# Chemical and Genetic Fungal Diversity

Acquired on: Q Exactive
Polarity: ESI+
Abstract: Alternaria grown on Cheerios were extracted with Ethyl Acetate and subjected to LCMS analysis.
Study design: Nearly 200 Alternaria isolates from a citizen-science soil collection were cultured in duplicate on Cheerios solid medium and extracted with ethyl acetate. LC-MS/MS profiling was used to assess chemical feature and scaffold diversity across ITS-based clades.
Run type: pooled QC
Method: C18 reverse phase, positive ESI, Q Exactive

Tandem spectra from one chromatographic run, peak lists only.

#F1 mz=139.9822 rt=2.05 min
67.0544 31
74.0964 86
80.9451 87
93.0699 33
95.0491 51
95.0855 36
97.0648 46
98.9555 45
115.9700 39
116.9661 999
117.9659 56
139.9822 704

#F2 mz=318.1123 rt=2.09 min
229.0746 36
254.0696 126
272.0805 999
273.0832 58
277.0537 35
278.0501 163
290.0909 293
295.0964 55

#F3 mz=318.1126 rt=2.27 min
229.0745 38
254.0695 112
272.0806 999
273.0842 57
278.0504 137
290.0913 296
295.0962 69

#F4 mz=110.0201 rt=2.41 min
67.0544 112
77.9988 87
81.0700 38
87.0041 999
96.0093 116

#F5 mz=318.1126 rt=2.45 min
102.0914 39
236.0584 37
254.0695 115
272.0806 999
273.0838 64
278.0504 115
290.0912 285
295.0968 89

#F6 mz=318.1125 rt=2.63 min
102.0914 47
236.0603 30
254.0694 109
272.0807 999
273.0834 41
278.0506 75
290.0913 257
295.0963 101

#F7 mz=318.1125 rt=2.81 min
254.0690 92
272.0806 999
273.0839 54
278.0504 85
290.0913 280
295.0961 124

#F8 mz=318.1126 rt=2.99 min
229.0747 32
236.0602 33
254.0698 109
272.0806 999
273.0835 71
278.0498 81
290.0913 306
295.0962 109

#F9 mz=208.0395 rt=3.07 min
84.9597 999
102.9703 239
107.0103 42
108.0444 40
120.0809 67
120.9808 110
124.0734 91
125.9862 180
135.0441 63
143.9968 520
149.0598 39
151.0390 44
162.0074 72
167.0128 85
167.0701 49
167.9769 63
185.9877 66
191.0702 38

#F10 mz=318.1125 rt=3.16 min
236.0598 40
254.0689 119
272.0805 999
273.0834 55
277.0840 30
278.0500 59
290.0909 326
295.0963 166

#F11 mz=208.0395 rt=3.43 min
84.9597 999
102.9703 224
107.0104 31
120.0808 61
120.9809 96
124.0735 48
125.9862 183
135.0444 49
143.9969 520
149.0597 31
151.0391 41
162.0074 68
167.0129 82
167.0700 46
167.1067 32
167.9770 45
184.9694 31
185.9877 75

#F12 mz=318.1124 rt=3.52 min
229.0752 32
236.0573 36
254.0695 101
272.0807 999
273.0833 66
277.0864 30
278.0504 39
287.0177 40
290.0911 266
295.0963 139

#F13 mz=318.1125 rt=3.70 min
236.0593 38
254.0697 117
272.0806 999
273.0841 73
278.0515 42
287.0190 57
290.0912 301
295.0966 187
301.1439 44

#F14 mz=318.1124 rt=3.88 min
229.0748 40
236.0597 34
254.0701 128
272.0807 999
273.0843 55
287.0188 76
290.0914 279
295.0961 172

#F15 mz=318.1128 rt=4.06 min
236.0601 35
254.0697 109
272.0807 999
273.0833 45
287.0191 111
290.0913 308
295.0966 151

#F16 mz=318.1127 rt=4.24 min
236.0592 38
254.0692 121
272.0806 999
273.0826 53
277.0853 39
287.0186 183
290.0912 311
295.0968 187
305.0279 36

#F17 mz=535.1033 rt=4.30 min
63.0959 48
191.0697 122
215.0696 453
233.0811 408
243.0648 999
255.0083 90
266.0732 50
267.0081 129
293.7391 63
310.8789 51
487.0817 285
499.0843 647
500.0940 49
517.0972 120
535.1049 661

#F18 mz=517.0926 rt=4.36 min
64.9348 19
180.1022 35
346.1069 591
347.1142 464
348.1179 37
417.1460 43
468.0650 51
502.4038 25
517.0923 999

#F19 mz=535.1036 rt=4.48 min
79.9772 48
191.0701 104
215.0693 556
233.0805 491
242.0589 62
243.0655 999
244.0716 75
257.0222 74
267.0093 301
337.8724 62
487.0823 343
491.6512 60
499.0809 764
500.0847 85
507.2642 70
517.0931 86
535.1044 724

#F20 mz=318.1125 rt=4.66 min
175.0387 73
254.0697 61
272.0807 475
273.0834 32
287.0187 999
290.0912 132
295.0962 111
305.0292 185

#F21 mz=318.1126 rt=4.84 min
236.0582 51
254.0695 100
272.0807 999
273.0840 61
277.0865 47
287.0188 388
290.0914 270
295.0964 221
305.0288 72
318.1139 36

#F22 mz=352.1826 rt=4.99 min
74.0965 758
165.0547 54
219.0578 51
279.0934 999
280.0953 130

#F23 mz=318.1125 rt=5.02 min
60.0447 37
229.0752 31
236.0597 39
254.0696 126
272.0807 999
273.0832 52
277.0856 45
287.0193 202
290.0912 280
295.0964 238
305.0292 41
313.1073 31
318.1129 36

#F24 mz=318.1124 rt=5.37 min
60.0447 84
102.0916 32
219.1743 83
229.0741 35
236.0600 49
254.0694 117
272.0807 999
273.0849 57
277.0857 58
278.1746 44
287.0185 144
290.0916 321
295.0965 256
313.1061 36
318.1129 34

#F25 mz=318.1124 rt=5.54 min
60.0447 112
236.0588 34
254.0697 106
272.0805 999
273.0846 69
277.0852 47
278.1747 52
287.0185 107
290.0912 282
295.0964 276
313.1063 36
318.1120 69

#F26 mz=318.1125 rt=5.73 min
60.0447 206
254.0690 141
272.0806 999
273.0842 60
277.0854 43
278.1739 49
282.2786 36
287.0191 108
290.0911 316
295.0964 268
300.2884 36
313.1062 42
318.1129 54

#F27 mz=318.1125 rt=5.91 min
56.0498 32
60.0447 769
81.0700 35
95.0855 43
229.0747 35
236.0601 38
254.0699 111
272.0807 999
273.0837 74
277.0858 56
278.1752 84
282.2794 174
287.0185 121
290.0915 245
295.0964 278
300.2900 151
313.1071 33
318.1136 34

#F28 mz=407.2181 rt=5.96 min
112.0391 44
154.0498 999
155.0534 34
168.0655 127
210.1124 459

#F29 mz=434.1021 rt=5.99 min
311.0236 44
329.0328 111
347.0433 999
348.0468 121
352.0493 33
365.0540 306
366.0576 31
370.0592 190
388.0703 33

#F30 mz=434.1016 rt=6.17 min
311.0213 70
329.0328 92
347.0436 999
348.0476 103
352.0491 68
365.0545 305
366.0572 39
370.0596 301
371.0622 56
388.0701 72
393.0758 86
393.2959 61
